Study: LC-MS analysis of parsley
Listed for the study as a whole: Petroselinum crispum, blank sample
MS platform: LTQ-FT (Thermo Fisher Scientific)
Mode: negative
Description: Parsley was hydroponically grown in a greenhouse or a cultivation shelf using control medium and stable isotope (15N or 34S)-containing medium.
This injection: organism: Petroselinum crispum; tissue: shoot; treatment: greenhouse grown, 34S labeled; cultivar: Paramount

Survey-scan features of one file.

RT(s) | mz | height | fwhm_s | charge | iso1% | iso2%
2210 | 639.1573 | 1.4e5 | 14 | 1 | 32 | 6
2212 | 785.2871 | 9.8e5 | 13 | 1 | 37 | 7
2212 | 935.2465 | 7.3e5 | 11 | 1 | 42 | 11
2212 | 457.1357 | 3.0e5 | 19 | 1 | 20 | -
2212 | 507.2091 | 2.0e5 | 17 | 1 | 24 | -
2212 | 965.2578 | 1.5e5 | 13 | 1 | 41 | -
2214 | 833.3096 | 2.7e5 | 16 | 1 | 40 | 8
2214 | 783.2363 | 2.0e5 | 13 | 1 | 35 | 8
2214 | 379.1616 | 1.4e5 | 11 | - | - | -
2217 | 843.3342 | 1.8e5 | 11 | 1 | 37 | 24
2219 | 705.2618 | 4.2e5 | 20 | 1 | 27 | 5
2219 | 751.2678 | 1.7e5 | 13 | 1 | 32 | 8
2221 | 651.1926 | 1.2e7 | 18 | 1 | 32 | 7
2221 | 977.2918 | 4.3e6 | 18 | 1 | 48 | 15
2221 | 769.2568 | 5.0e5 | 13 | 1 | 31 | 6
2221 | 371.0990 | 2.0e5 | 26 | 1 | 17 | -
2221 | 1303.3975 | 1.4e5 | 16 | 1 | 80 | 26
2224 | 325.0930 | 2.9e6 | 22 | - | - | -
2224 | 809.3095 | 7.0e5 | 15 | 1 | 35 | 8
2226 | 483.2090 | 4.8e5 | 26 | 1 | 16 | 2
2230 | 619.2253 | 1.2e5 | 13 | 1 | 29 | -
2232 | 811.2783 | 2.6e5 | 11 | 1 | 34 | 9
2232 | 1291.3609 | 1.3e5 | 11 | 1 | 58 | 18
2234 | 965.2559 | 1.1e6 | 13 | 1 | 44 | 11
2234 | 787.3035 | 1.8e5 | 18 | 1 | 32 | 7
2236 | 639.1560 | 2.4e6 | 14 | 1 | 26 | 4
2236 | 485.1783 | 2.1e5 | 13 | 1 | 18 | -
2238 | 685.1612 | 1.1e6 | 12 | 1 | 27 | 5
2238 | 1279.3225 | 3.5e5 | 10 | 1 | 58 | 21
2240 | 497.1881 | 1.1e5 | 16 | 1 | 21 | -
2242 | 373.1507 | 1.4e5 | 6 | 1 | 25 | -
2246 | 373.1507 | 2.4e5 | 10 | 1 | 15 | -
2254 | 593.1506 | 6.5e6 | 16 | 1 | 28 | 5
2254 | 1187.3106 | 2.8e5 | 11 | 1 | 56 | 21
2254 | 785.1934 | 2.6e5 | 13 | 1 | 36 | 9
2257 | 531.1723 | 4.0e5 | 20 | 1 | 21 | 2
2257 | 1025.3145 | 2.0e5 | 14 | 1 | 43 | 14
2257 | 1055.3623 | 1.7e5 | 16 | 1 | 42 | 14
2257 | 1125.3308 | 1.5e5 | 11 | 1 | 51 | 18
2257 | 577.1782 | 1.1e5 | 20 | 1 | 23 | -
2259 | 603.1932 | 1.8e5 | 14 | 1 | 22 | 4
2259 | 963.3360 | 1.2e5 | 14 | 1 | 39 | 11
2264 | 893.3662 | 3.2e5 | 18 | 1 | 38 | 9
2264 | 431.1563 | 2.0e5 | 20 | 1 | 17 | -
2266 | 685.1621 | 2.9e5 | 13 | 1 | 26 | 5
2268 | 695.1466 | 1.5e5 | 15 | 1 | 26 | -
2272 | 507.2082 | 1.3e6 | 29 | 1 | 21 | 2
2272 | 547.2613 | 1.6e5 | 12 | 1 | 20 | 3
2274 | 461.2028 | 7.4e5 | 27 | 1 | 18 | 1
2284 | 909.3609 | 2.1e5 | 19 | 1 | 42 | 7
2286 | 565.2501 | 1.1e6 | 19 | 1 | 23 | 3
2288 | 401.1451 | 5.7e6 | 15 | 1 | 15 | 1
2288 | 519.2451 | 3.9e5 | 17 | 1 | 22 | 2
2288 | 967.4027 | 3.0e5 | 13 | 1 | 46 | -
2288 | 269.1035 | 1.2e5 | 17 | 1 | 14 | -
2290 | 447.1506 | 4.9e6 | 15 | 1 | 17 | 1
2290 | 849.3012 | 2.3e6 | 13 | 1 | 35 | 8
2290 | 757.2565 | 2.8e5 | 15 | 1 | 31 | 5
2295 | 817.3140 | 1.6e5 | 15 | 1 | 41 | 11
2295 | 911.3782 | 1.0e5 | 18 | 1 | 41 | 16
2297 | 1097.2990 | 1.0e6 | 10 | 1 | 48 | 16
2297 | 737.2876 | 1.2e5 | 12 | 1 | 30 | 8
2301 | 695.1456 | 3.4e6 | 13 | 1 | 31 | 5
2301 | 829.2198 | 1.8e5 | 11 | 1 | 42 | 11
2302 | 651.1570 | 4.6e5 | 13 | 1 | 25 | 5
2302 | 1159.3738 | 1.9e5 | 11 | 1 | 54 | 18
2304 | 509.2243 | 6.5e5 | 17 | 1 | 20 | 3
2304 | 463.2190 | 3.1e5 | 17 | 1 | 18 | -
2304 | 583.2038 | 2.9e5 | 14 | 1 | 25 | -
2304 | 1213.3842 | 1.3e5 | 10 | 1 | 64 | -
2306 | 771.1991 | 1.2e5 | 12 | 1 | 30 | 8
2306 | 1135.3736 | 1.1e5 | 11 | 1 | 49 | 19
2306 | 727.2456 | 1.1e5 | 30 | 1 | 32 | 8
2307 | 563.2345 | 1.1e6 | 13 | 1 | 25 | -
2307 | 517.2293 | 6.3e5 | 13 | 1 | 19 | 1
2309 | 485.2243 | 5.4e5 | 12 | 1 | 17 | 1
2309 | 439.2189 | 3.8e5 | 12 | 1 | 16 | -
2311 | 843.3291 | 5.7e5 | 12 | 1 | 30 | 7
2311 | 765.3186 | 4.7e5 | 12 | 1 | 34 | 6
2311 | 789.3190 | 3.0e5 | 21 | 1 | 31 | 8
2311 | 459.1513 | 2.5e5 | 16 | 1 | 18 | -
2316 | 785.2514 | 1.4e5 | 13 | 1 | 30 | 8
2320 | 325.0930 | 1.4e6 | 24 | 1 | 11 | 1
2320 | 651.1929 | 1.0e6 | 19 | 1 | 29 | 5
2320 | 787.3035 | 1.1e5 | 24 | 1 | 38 | 7
2326 | 1051.2566 | 1.4e6 | 13 | 1 | 46 | 13
2328 | 725.1563 | 6.9e6 | 15 | 1 | 33 | 7
2328 | 681.1675 | 7.1e5 | 15 | 1 | 25 | 5
2328 | 1451.3232 | 4.6e5 | 11 | 1 | 75 | 29
2328 | 519.1150 | 4.0e5 | 15 | 1 | 22 | 2
2328 | 863.2987 | 2.5e5 | 15 | 1 | 40 | 11
2328 | 769.1989 | 1.5e5 | 13 | 1 | 39 | -
2328 | 1088.2407 | 1.4e5 | 11 | 2 | 101 | -
2328 | 759.2723 | 1.3e5 | 13 | 1 | 42 | -
2333 | 583.2036 | 6.1e5 | 17 | 1 | 25 | 3
2335 | 765.3188 | 2.0e5 | 11 | 1 | 34 | 9
2335 | 791.3348 | 1.3e5 | 11 | 1 | 34 | 8
2337 | 485.2243 | 4.4e5 | 14 | 1 | 19 | 2
2337 | 511.2400 | 4.3e5 | 14 | 1 | 19 | 1
2337 | 695.1467 | 3.7e5 | 14 | 1 | 27 | 6
2337 | 651.1572 | 1.3e5 | 14 | 1 | 29 | 5
2337 | 465.2348 | 1.2e5 | 14 | 1 | 20 | -
2339 | 433.2082 | 3.7e5 | 14 | 1 | 17 | 2
2339 | 439.2189 | 3.0e5 | 16 | 1 | 15 | -
2343 | 363.1664 | 1.6e5 | 17 | 1 | 13 | -
2343 | 431.1927 | 1.4e5 | 20 | 1 | 19 | -
2343 | 591.2874 | 1.0e5 | 13 | 1 | 21 | -
2349 | 799.2076 | 1.2e6 | 12 | 1 | 37 | 8
2349 | 509.2242 | 4.4e5 | 14 | 1 | 20 | 2
2349 | 463.2190 | 1.1e5 | 14 | 1 | 18 | -
2351 | 565.2507 | 1.1e5 | 21 | 1 | 22 | 4
2355 | 547.1672 | 3.2e5 | 19 | 1 | 20 | -
2359 | 681.1672 | 2.6e5 | 13 | 1 | 26 | 5
2361 | 327.1087 | 4.7e5 | 17 | 1 | 12 | 1
2361 | 377.1819 | 3.9e5 | 13 | 1 | 13 | 1
2361 | 659.2924 | 1.7e5 | 13 | 1 | 27 | 6
2363 | 769.1982 | 1.9e5 | 10 | 1 | 33 | 8
2374 | 695.1454 | 1.6e6 | 12 | 1 | 30 | 5
2374 | 651.1567 | 5.1e5 | 12 | 1 | 27 | 5
2374 | 919.1989 | 1.7e5 | 10 | 1 | 37 | 10
2374 | 1391.3030 | 1.1e5 | 10 | 1 | 64 | 28
2374 | 917.2035 | 9.9e4 | 10 | 1 | 49 | -
2378 | 1081.3409 | 2.8e5 | 12 | 1 | 53 | 19
2382 | 431.1922 | 1.3e6 | 17 | 1 | 18 | 1
2382 | 629.2454 | 3.0e5 | 12 | 1 | 27 | 4
2382 | 893.4023 | 2.3e5 | 14 | 1 | 39 | 8
2382 | 385.1872 | 1.0e5 | 15 | 1 | 24 | -
2384 | 381.1769 | 3.9e5 | 15 | 1 | 14 | 1
2384 | 427.1825 | 3.0e5 | 15 | 1 | 16 | -
2384 | 889.3927 | 1.1e5 | 13 | 1 | 42 | 15
2386 | 507.2082 | 1.0e6 | 29 | 1 | 21 | 2
2386 | 461.2032 | 2.5e5 | 15 | 1 | 17 | 2
2393 | 725.1561 | 6.9e5 | 13 | 1 | 28 | 6
2393 | 531.1357 | 3.7e5 | 17 | 1 | 20 | 2
2393 | 681.1674 | 1.6e5 | 15 | 1 | 28 | 6
2393 | 487.1461 | 1.5e5 | 17 | 1 | 20 | -
2399 | 523.2037 | 1.9e5 | 32 | 1 | 22 | -
2403 | 427.2188 | 1.4e5 | 15 | 1 | 17 | -
2405 | 695.2190 | 2.6e5 | 15 | 1 | 30 | 6
2410 | 505.1929 | 3.3e5 | 15 | 1 | 19 | -
2412 | 503.1773 | 3.1e5 | 16 | 1 | 19 | 2
2414 | 725.1562 | 5.6e5 | 14 | 1 | 32 | 7
2414 | 433.2082 | 2.4e5 | 16 | 1 | 15 | -
2422 | 509.2238 | 1.1e6 | 16 | 1 | 23 | 2
2422 | 463.2185 | 5.7e5 | 16 | 1 | 19 | 1
2422 | 553.1932 | 1.9e5 | 14 | 1 | 22 | 3
2422 | 629.2454 | 1.3e5 | 16 | 1 | 23 | 5
2428 | 381.1769 | 2.0e5 | 10 | 1 | 14 | -
2428 | 427.1825 | 1.4e5 | 12 | 1 | 13 | -
2432 | 379.1613 | 1.3e5 | 15 | 1 | 15 | -
2436 | 503.1408 | 3.6e5 | 19 | 1 | 18 | 2
2436 | 497.2243 | 1.1e5 | 15 | 1 | 20 | -
2438 | 365.1819 | 2.2e5 | 13 | 1 | 13 | -
2438 | 569.2091 | 1.4e5 | 17 | 1 | 20 | -
2445 | 583.2032 | 5.0e5 | 16 | 1 | 26 | 3
2445 | 549.1829 | 2.5e5 | 14 | 1 | 22 | -
2450 | 463.2188 | 3.8e5 | 15 | 1 | 18 | 2
2450 | 510.2278 | 1.4e5 | 15 | - | - | -
2452 | 361.1507 | 1.4e5 | 6 | 1 | 32 | -
2454 | 781.1456 | 1.7e6 | 13 | 1 | 33 | 7
2454 | 433.2082 | 2.8e5 | 13 | 1 | 18 | -
2456 | 693.1673 | 1.6e5 | 16 | 1 | 29 | 5
2458 | 361.1506 | 4.6e5 | 14 | 1 | 13 | 1
2461 | 775.3032 | 1.2e5 | 12 | 1 | 33 | -
2463 | 369.1559 | 1.4e5 | 16 | 1 | 16 | -
2465 | 811.1925 | 6.4e5 | 12 | 1 | 34 | 6
2474 | 510.2278 | 1.2e5 | 18 | 1 | 13 | -
2477 | 811.1562 | 7.6e5 | 16 | 1 | 35 | 7
2486 | 367.1037 | 2.9e5 | 17 | 1 | 13 | -
2486 | 547.2403 | 1.8e5 | 17 | 1 | 22 | 3
2486 | 823.1938 | 1.4e5 | 12 | 1 | 37 | 9
2488 | 411.0936 | 2.6e5 | 17 | 1 | 16 | -
2490 | 338.0886 | 1.3e5 | 21 | 1 | 13 | -
2494 | 589.1772 | 8.2e5 | 18 | 1 | 25 | 3
2494 | 827.2615 | 2.1e5 | 14 | 1 | 36 | 5
2496 | 461.1666 | 6.6e5 | 14 | 1 | 17 | 1
2496 | 415.1611 | 5.5e5 | 14 | 1 | 15 | 1
2502 | 463.2190 | 1.6e5 | 16 | 1 | 18 | -
2506 | 507.2083 | 1.2e6 | 16 | 1 | 20 | 2
2506 | 461.2030 | 4.6e5 | 16 | 1 | 20 | 2
2508 | 901.3923 | 1.3e5 | 12 | 1 | 40 | 10
2512 | 439.1823 | 4.5e5 | 15 | 1 | 17 | 1
2516 | 523.2192 | 1.3e5 | 15 | 1 | 29 | 23
2516 | 683.2560 | 1.1e5 | 15 | 1 | 28 | 6
2518 | 391.1611 | 5.1e5 | 17 | 1 | 15 | 1
2518 | 345.1558 | 2.6e5 | 17 | 1 | 14 | -
2521 | 717.2612 | 2.1e5 | 13 | 1 | 34 | 6
2521 | 511.2401 | 1.3e5 | 14 | 1 | 20 | -
2521 | 679.1519 | 1.3e5 | 13 | 1 | 32 | -
2523 | 371.0986 | 3.9e5 | 16 | 1 | 13 | 1
2528 | 609.1461 | 6.2e5 | 14 | 1 | 26 | 4
2532 | 517.1560 | 1.8e6 | 20 | 1 | 21 | 2
2537 | 509.2241 | 5.7e5 | 13 | 1 | 21 | -
2537 | 463.2187 | 3.8e5 | 15 | 1 | 17 | -
2541 | 377.1821 | 1.3e5 | 13 | 1 | 16 | -
2541 | 545.2247 | 1.2e5 | 13 | 1 | 22 | -
2545 | 505.1933 | 3.0e5 | 11 | 1 | 19 | -
2545 | 523.2040 | 2.1e5 | 13 | 1 | 22 | -
2545 | 459.1878 | 1.6e5 | 11 | 1 | 20 | -
2547 | 326.0966 | 3.0e5 | 6 | - | - | -
